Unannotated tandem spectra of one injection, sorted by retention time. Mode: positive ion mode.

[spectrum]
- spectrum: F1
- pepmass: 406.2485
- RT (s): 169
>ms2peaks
80.0478 <133>
87.0374 <58>
89.0537 <631>
102.0616 <175>
111.0678 <47>
124.0762 <273>
131.0664 <47>
133.0812 <999>
146.0891 <94>
155.0964 <327>
164.0998 <49>
168.1048 <36>
177.1097 <485>
178.1156 <35>
199.1222 <145>
221.1366 <235>
243.1500 <64>
265.1638 <50>
272.1484 <41>
404.1905 <34>

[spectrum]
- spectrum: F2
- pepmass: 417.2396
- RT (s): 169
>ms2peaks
89.0537 <703>
124.0784 <63>
133.0804 <999>
134.0846 <59>
144.0732 <747>
155.0950 <152>
166.0865 <911>
177.1099 <398>
188.1008 <528>
210.1145 <216>
221.1364 <140>
232.1267 <215>
243.1482 <72>
245.0677 <69>
254.1426 <95>
263.0788 <108>
265.1616 <67>
283.1747 <86>
401.1540 <90>
415.1297 <63>
415.1645 <119>
417.2386 <152>

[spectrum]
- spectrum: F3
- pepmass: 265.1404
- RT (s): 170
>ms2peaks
105.0308 <10>
107.0451 <10>
109.0936 <9>
129.0530 <8>
145.1032 <10>
147.0653 <12>
148.1087 <11>
149.0974 <14>
158.9709 <15>
167.0994 <16>
180.0842 <11>
183.0643 <10>
187.0542 <13>
195.1339 <10>
197.0137 <11>
201.1254 <9>
207.1317 <22>
209.0618 <9>
209.1126 <54>
245.0234 <10>
249.1459 <40>
265.1389 <999>

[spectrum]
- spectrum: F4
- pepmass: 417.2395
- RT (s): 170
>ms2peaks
89.0540 <883>
131.0625 <164>
133.0818 <999>
144.0732 <855>
161.0572 <145>
166.0854 <636>
167.0667 <539>
173.0518 <164>
177.1064 <514>
187.0965 <129>
188.0993 <530>
205.0836 <141>
210.1128 <209>
221.1359 <350>
233.0750 <167>
245.0767 <122>
249.1062 <151>
351.2097 <141>
391.1771 <173>
401.1637 <276>
415.1052 <218>
415.2231 <154>

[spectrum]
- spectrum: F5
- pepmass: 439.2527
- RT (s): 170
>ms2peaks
87.0375 <50>
89.0542 <999>
102.0622 <40>
124.0761 <42>
131.0661 <53>
133.0810 <933>
144.0728 <713>
166.0869 <815>
175.0915 <80>
177.1088 <613>
178.1160 <36>
188.1010 <656>
199.1259 <74>
210.1163 <336>
221.1344 <186>
232.1259 <169>
254.1416 <107>
276.1540 <45>
283.1715 <51>
419.2191 <37>
437.2482 <108>
439.2533 <247>

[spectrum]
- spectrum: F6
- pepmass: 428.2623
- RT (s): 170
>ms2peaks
80.0472 <113>
87.0386 <69>
89.0535 <999>
90.0584 <68>
102.0621 <307>
124.0759 <279>
131.0666 <78>
133.0818 <996>
134.0856 <37>
142.0865 <47>
146.0910 <127>
155.0942 <262>
166.0856 <53>
168.1053 <38>
175.0929 <46>
177.1080 <670>
195.1199 <41>
199.1250 <103>
221.1325 <111>
265.1594 <51>
425.2249 <37>
426.2179 <58>

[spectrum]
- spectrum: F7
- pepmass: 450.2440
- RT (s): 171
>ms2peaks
87.0391 <8>
89.0548 <32>
133.0800 <30>
144.0735 <27>
166.0876 <16>
177.1104 <23>
188.1010 <23>
191.0845 <6>
210.1124 <23>
221.1397 <11>
254.1417 <12>
276.1539 <9>
395.2335 <6>
425.7356 <6>
439.2489 <21>
439.7555 <12>
440.2611 <7>
447.2361 <43>
447.7380 <85>
448.2427 <36>
448.7406 <6>
450.2432 <999>

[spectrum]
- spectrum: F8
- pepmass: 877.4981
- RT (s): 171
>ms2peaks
81.0260 <13>
83.0419 <10>
133.0841 <11>
214.1237 <9>
235.1458 <9>
281.1768 <11>
303.1861 <11>
317.1768 <11>
339.2115 <10>
455.2805 <10>
689.6705 <11>
808.7627 <11>
811.0425 <11>
815.2500 <9>
843.5427 <9>
847.9388 <15>
849.4105 <10>
851.0378 <11>
873.5347 <18>
875.2099 <10>
875.5504 <9>
877.4985 <999>

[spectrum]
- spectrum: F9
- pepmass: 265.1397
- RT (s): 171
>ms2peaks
99.0375 <20>
107.0778 <17>
129.0496 <18>
137.0583 <18>
137.0908 <23>
150.0883 <30>
162.0977 <16>
165.0569 <33>
166.0751 <20>
175.0786 <17>
176.0834 <25>
182.0928 <23>
209.0939 <17>
209.1129 <33>
210.0646 <24>
229.1345 <23>
249.0883 <20>
249.1180 <26>
249.1448 <29>
251.0916 <18>
263.1265 <24>
265.1388 <999>

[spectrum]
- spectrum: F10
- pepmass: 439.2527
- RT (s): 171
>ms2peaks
80.0504 <65>
89.0536 <870>
102.0605 <114>
131.0681 <111>
133.0823 <971>
144.0733 <784>
155.0980 <64>
166.0864 <999>
177.1079 <411>
188.1007 <593>
199.1223 <92>
210.1124 <340>
221.1337 <218>
232.1317 <261>
254.1386 <98>
265.1523 <82>
287.1543 <61>
298.1687 <65>
395.2196 <78>
437.1849 <84>
437.2415 <442>
439.2502 <423>

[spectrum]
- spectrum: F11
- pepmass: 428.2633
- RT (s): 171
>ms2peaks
80.0469 <256>
87.0390 <180>
89.0536 <965>
102.0623 <180>
124.0752 <504>
133.0812 <999>
134.0869 <99>
146.0874 <127>
155.0938 <501>
164.1016 <108>
175.0939 <142>
177.1087 <936>
199.1196 <362>
203.0645 <119>
221.1329 <144>
232.0676 <108>
239.1222 <91>
265.1555 <258>
327.1778 <106>
375.2198 <91>
409.2482 <95>
426.2784 <93>

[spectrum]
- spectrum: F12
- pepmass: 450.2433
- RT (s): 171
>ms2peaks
80.0482 <57>
87.0379 <60>
89.0536 <400>
102.0629 <71>
124.0773 <140>
133.0820 <572>
134.0853 <42>
146.0899 <66>
155.0956 <189>
164.1031 <30>
168.1017 <35>
175.0950 <28>
177.1080 <347>
178.1118 <27>
199.1242 <103>
210.1135 <37>
221.1371 <158>
265.1591 <30>
447.2313 <67>
447.7351 <61>
448.2273 <28>
450.2446 <999>

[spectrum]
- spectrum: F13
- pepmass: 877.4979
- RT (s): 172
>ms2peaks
81.0244 <49>
133.0832 <37>
143.0667 <36>
193.1206 <48>
201.1288 <38>
289.1815 <34>
351.1984 <35>
353.2055 <44>
354.1750 <35>
361.1988 <35>
437.2633 <39>
439.2778 <35>
459.2645 <38>
469.2968 <32>
547.3238 <50>
549.1597 <34>
704.3140 <51>
711.7339 <32>
752.1808 <35>
814.7250 <33>
826.1500 <32>
877.4991 <999>

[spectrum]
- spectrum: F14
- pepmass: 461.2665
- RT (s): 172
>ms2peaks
87.0361 <52>
89.0533 <999>
122.0603 <55>
131.0640 <59>
133.0822 <710>
144.0735 <636>
155.0952 <126>
166.0865 <510>
175.0910 <88>
177.1096 <402>
178.1137 <60>
188.1009 <632>
199.1239 <64>
210.1143 <307>
221.1370 <213>
232.1289 <286>
243.1507 <48>
254.1402 <181>
265.1370 <43>
265.1643 <65>
276.1530 <46>
461.2673 <181>

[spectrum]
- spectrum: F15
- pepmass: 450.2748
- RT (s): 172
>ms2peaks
80.0473 <90>
87.0388 <71>
89.0536 <719>
102.0619 <249>
111.0705 <59>
124.0750 <226>
131.0648 <65>
133.0824 <999>
134.0819 <62>
146.0888 <179>
155.0957 <347>
166.0898 <65>
175.0988 <51>
177.1090 <377>
178.1147 <73>
199.1201 <143>
219.1219 <49>
221.1356 <163>
243.1489 <63>
265.1427 <61>
265.1682 <40>
447.7427 <71>

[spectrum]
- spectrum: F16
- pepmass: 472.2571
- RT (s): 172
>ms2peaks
87.0376 <13>
89.0531 <41>
131.0662 <9>
133.0819 <28>
144.0721 <21>
166.0872 <15>
177.1123 <16>
188.0989 <38>
210.1120 <20>
232.1228 <11>
254.1380 <25>
263.1235 <12>
265.1399 <26>
303.0747 <9>
461.2629 <37>
461.7658 <10>
469.2471 <109>
469.2932 <17>
469.7492 <82>
470.2567 <27>
470.7434 <9>
472.2568 <999>

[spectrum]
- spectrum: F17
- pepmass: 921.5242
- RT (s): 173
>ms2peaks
81.0274 <21>
83.0448 <25>
97.0587 <28>
123.0723 <27>
143.0678 <19>
263.1632 <25>
290.1885 <22>
335.1828 <21>
385.2338 <21>
502.3145 <22>
578.9846 <20>
760.1390 <20>
797.4725 <21>
801.4646 <23>
806.6402 <20>
850.8632 <24>
870.9698 <23>
892.5027 <24>
912.8231 <21>
917.5648 <24>
918.5745 <39>
921.5236 <999>

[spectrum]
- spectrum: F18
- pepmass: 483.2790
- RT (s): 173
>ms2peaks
87.0373 <53>
89.0535 <814>
90.0557 <58>
124.0762 <87>
131.0667 <59>
133.0807 <999>
144.0731 <572>
155.0955 <147>
166.0867 <609>
175.0934 <68>
177.1092 <499>
188.1010 <587>
199.1236 <157>
210.1142 <386>
221.1353 <229>
232.1277 <232>
243.1479 <105>
254.1406 <171>
472.2875 <59>
480.2524 <91>
481.2411 <79>
483.2789 <122>

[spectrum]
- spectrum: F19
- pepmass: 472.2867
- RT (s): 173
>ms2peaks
80.0486 <129>
89.0533 <907>
102.0628 <152>
111.0655 <51>
124.0757 <239>
131.0663 <74>
133.0815 <999>
146.0877 <113>
155.0973 <363>
156.1023 <47>
166.0868 <69>
175.0948 <71>
177.1089 <728>
199.1240 <117>
221.1347 <257>
239.1520 <49>
243.1489 <138>
265.1612 <55>
461.2646 <50>
469.2530 <109>
469.7431 <129>
470.2478 <48>

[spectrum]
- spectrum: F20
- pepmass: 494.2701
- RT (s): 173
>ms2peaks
89.0527 <26>
133.0809 <23>
134.0855 <6>
144.0738 <21>
151.0353 <14>
166.0883 <31>
177.1098 <12>
185.0760 <6>
188.1010 <45>
210.1129 <23>
221.1377 <7>
232.1289 <15>
276.1536 <12>
283.1499 <14>
298.1705 <11>
483.2820 <12>
483.7815 <13>
484.2909 <6>
491.2619 <85>
491.7638 <76>
492.2678 <23>
494.2707 <999>

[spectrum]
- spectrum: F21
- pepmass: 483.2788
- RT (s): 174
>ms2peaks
87.0377 <67>
89.0537 <761>
133.0815 <999>
135.0933 <48>
144.0739 <566>
166.0872 <535>
175.0896 <61>
177.1086 <401>
188.1007 <653>
199.1246 <97>
210.1138 <439>
221.1371 <215>
232.1294 <256>
243.1536 <94>
254.1414 <238>
265.1648 <90>
276.1519 <71>
283.1698 <50>
480.2395 <81>
481.2398 <91>
481.2722 <150>
483.2758 <241>

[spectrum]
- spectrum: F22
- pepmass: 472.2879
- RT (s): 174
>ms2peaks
80.0484 <74>
89.0537 <516>
102.0624 <329>
111.0667 <84>
124.0755 <172>
131.0635 <86>
133.0821 <999>
146.0882 <134>
155.0947 <285>
164.0995 <75>
177.1076 <542>
178.1113 <72>
188.0971 <71>
199.1229 <191>
219.1225 <53>
221.1342 <287>
233.0742 <64>
243.1465 <77>
261.1094 <56>
469.2416 <84>
469.2713 <114>
469.7445 <96>

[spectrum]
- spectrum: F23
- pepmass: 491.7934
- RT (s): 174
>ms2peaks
80.0483 <131>
87.0383 <132>
89.0540 <999>
90.0576 <114>
124.0762 <180>
133.0823 <866>
144.0745 <145>
146.0885 <248>
149.0594 <71>
155.0938 <285>
156.0977 <72>
166.0860 <174>
177.1093 <682>
199.1240 <254>
221.1349 <368>
232.1247 <134>
265.1640 <118>
283.1547 <109>
298.1688 <127>
483.2760 <126>
483.7770 <139>
489.2611 <79>

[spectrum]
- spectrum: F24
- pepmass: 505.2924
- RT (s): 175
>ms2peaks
87.0364 <80>
89.0538 <872>
90.0592 <73>
133.0817 <999>
134.0862 <117>
144.0735 <769>
155.0990 <81>
166.0863 <735>
177.1094 <499>
178.1145 <78>
188.1009 <920>
199.1246 <90>
210.1142 <587>
221.1364 <265>
232.1281 <300>
233.0742 <86>
254.1406 <75>
265.1644 <97>
276.1542 <136>
293.1361 <81>
295.0443 <72>
505.2927 <195>

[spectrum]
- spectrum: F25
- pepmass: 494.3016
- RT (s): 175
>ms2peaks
80.0469 <163>
87.0382 <132>
89.0541 <717>
102.0611 <237>
124.0749 <165>
131.0659 <78>
133.0817 <999>
134.0854 <84>
144.0713 <69>
146.0908 <122>
155.0950 <315>
168.1014 <73>
177.1090 <711>
199.1229 <301>
221.1357 <384>
233.0786 <128>
243.1524 <94>
265.1667 <112>
283.1514 <119>
303.0238 <86>
491.2608 <140>
491.7602 <86>

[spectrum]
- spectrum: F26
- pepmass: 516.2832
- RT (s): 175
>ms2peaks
89.0536 <41>
133.0820 <40>
144.0746 <35>
166.0803 <8>
177.1103 <28>
188.0990 <16>
210.1131 <30>
232.1227 <21>
233.0739 <10>
254.1413 <15>
262.1305 <9>
276.1520 <10>
305.0996 <14>
307.1474 <12>
309.1725 <13>
408.1468 <8>
505.7976 <27>
506.3000 <11>
513.2755 <81>
513.7771 <57>
514.2806 <40>
516.2836 <999>

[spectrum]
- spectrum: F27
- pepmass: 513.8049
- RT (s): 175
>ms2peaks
89.0555 <545>
133.0802 <999>
144.0717 <216>
166.0857 <614>
177.1098 <513>
181.0505 <211>
188.1015 <323>
199.1223 <224>
210.1136 <721>
232.1273 <390>
233.0776 <582>
254.1393 <280>
276.1551 <216>
283.0292 <227>
300.9901 <216>
305.0994 <264>
307.1502 <200>
503.3175 <208>
505.2930 <379>
505.7998 <459>
506.3003 <198>
512.2497 <550>

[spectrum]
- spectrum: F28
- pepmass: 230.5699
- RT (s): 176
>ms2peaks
105.0276 <999>
106.0318 <141>
125.0898 <31>
145.0154 <107>
149.0555 <348>
150.0579 <204>
160.9893 <159>
163.0251 <174>
178.9990 <303>
180.0052 <60>
181.0335 <117>
197.0104 <428>
198.0127 <46>
207.0500 <302>
212.1000 <63>
215.0209 <441>
225.0632 <157>

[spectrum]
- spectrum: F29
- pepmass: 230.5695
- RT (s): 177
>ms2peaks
105.0278 <999>
106.0325 <79>
145.0122 <80>
149.0560 <192>
150.0590 <166>
160.9876 <159>
163.0248 <133>
178.9990 <212>
181.0361 <85>
197.0095 <256>
207.0517 <229>
212.0939 <36>
215.0197 <296>
216.0237 <44>
225.0627 <110>

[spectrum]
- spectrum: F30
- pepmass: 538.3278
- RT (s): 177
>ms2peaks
80.0488 <93>
87.0365 <83>
89.0533 <516>
102.0627 <87>
117.0863 <49>
124.0762 <268>
131.0656 <108>
133.0812 <999>
146.0885 <185>
155.0963 <469>
164.1015 <78>
177.1091 <777>
178.1136 <61>
199.1230 <252>
221.1365 <189>
230.0714 <114>
243.1475 <161>
265.1644 <155>
309.1906 <68>
535.2836 <102>
535.8087 <58>
536.2871 <66>

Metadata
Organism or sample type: Homo sapiens
Instrument: maXis
Study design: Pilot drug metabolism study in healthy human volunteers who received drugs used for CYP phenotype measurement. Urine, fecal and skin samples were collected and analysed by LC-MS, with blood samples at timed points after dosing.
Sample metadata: clinical group: healthy; material: skin
Data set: DrugMetabolism
Keywords: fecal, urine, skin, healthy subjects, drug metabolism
